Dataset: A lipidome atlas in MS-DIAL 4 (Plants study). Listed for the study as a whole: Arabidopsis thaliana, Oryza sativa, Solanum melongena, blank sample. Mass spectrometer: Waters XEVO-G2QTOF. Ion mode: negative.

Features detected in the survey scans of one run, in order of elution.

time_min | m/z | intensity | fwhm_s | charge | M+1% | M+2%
7.27 | 650.5396 | 5.5e2 | 5 | - | - | -
7.27 | 144.9254 | 4.0e2 | 8 | - | - | -
7.27 | 749.5321 | 3.3e2 | 4 | - | - | -
7.28 | 747.5287 | 7.8e2 | 7 | - | - | -
7.29 | 1449.9732 | 6.2e2 | 5 | - | - | -
7.29 | 150.0645 | 3.2e2 | 3 | - | - | -
7.29 | 1089.8254 | 2.7e2 | 4 | - | - | -
7.31 | 159.9781 | 6.1e2 | 10 | - | - | -
7.31 | 101.9305 | 3.4e2 | 4 | - | - | -
7.31 | 818.5878 | 3.0e2 | 3 | - | - | -
7.32 | 1445.9430 | 3.5e2 | 3 | 1 | 61 | -
7.32 | 623.5125 | 3.4e2 | 3 | - | - | -
7.32 | 137.0108 | 2.6e2 | 3 | - | - | -
7.33 | 819.5924 | 5.4e2 | 2 | - | - | -
7.33 | 672.4598 | 5.2e2 | 5 | - | - | -
7.33 | 748.5210 | 4.0e2 | 4 | - | - | -
7.33 | 123.0540 | 3.3e2 | 3 | - | - | -
7.33 | 127.0509 | 3.1e2 | 6 | - | - | -
7.33 | 221.8446 | 2.9e2 | 3 | - | - | -
7.33 | 199.8035 | 2.9e2 | 6 | - | - | -
7.33 | 120.0573 | 3.2e2 | 7 | - | - | -
7.33 | 673.4846 | 2.9e2 | 9 | - | - | -
7.34 | 1450.9725 | 6.6e2 | 2 | 1 | 41 | -
7.34 | 672.4696 | 6.5e2 | 8 | - | - | -
7.34 | 575.5367 | 6.1e2 | 7 | - | - | -
7.34 | 162.8959 | 3.1e2 | 6 | - | - | -
7.34 | 479.4814 | 3.0e2 | 6 | - | - | -
7.35 | 562.5240 | 4.9e2 | 3 | - | - | -
7.35 | 958.7364 | 4.1e2 | 2 | 1 | 54 | -
7.35 | 1090.8124 | 3.4e2 | 2 | - | - | -
7.35 | 943.7491 | 6.8e2 | 7 | - | - | -
7.35 | 1088.8461 | 4.1e2 | 2 | - | - | -
7.35 | 121.0357 | 2.9e2 | 2 | - | - | -
7.35 | 137.0071 | 2.7e2 | 4 | - | - | -
7.35 | 1041.8158 | 2.5e2 | 3 | - | - | -
7.36 | 916.7310 | 7.2e2 | 5 | - | - | -
7.36 | 697.4750 | 6.9e2 | 4 | - | - | -
7.36 | 748.5299 | 3.5e2 | 5 | - | - | -
7.36 | 915.7317 | 7.1e2 | 3 | - | - | -
7.37 | 125.0355 | 3.1e2 | 9 | - | - | -
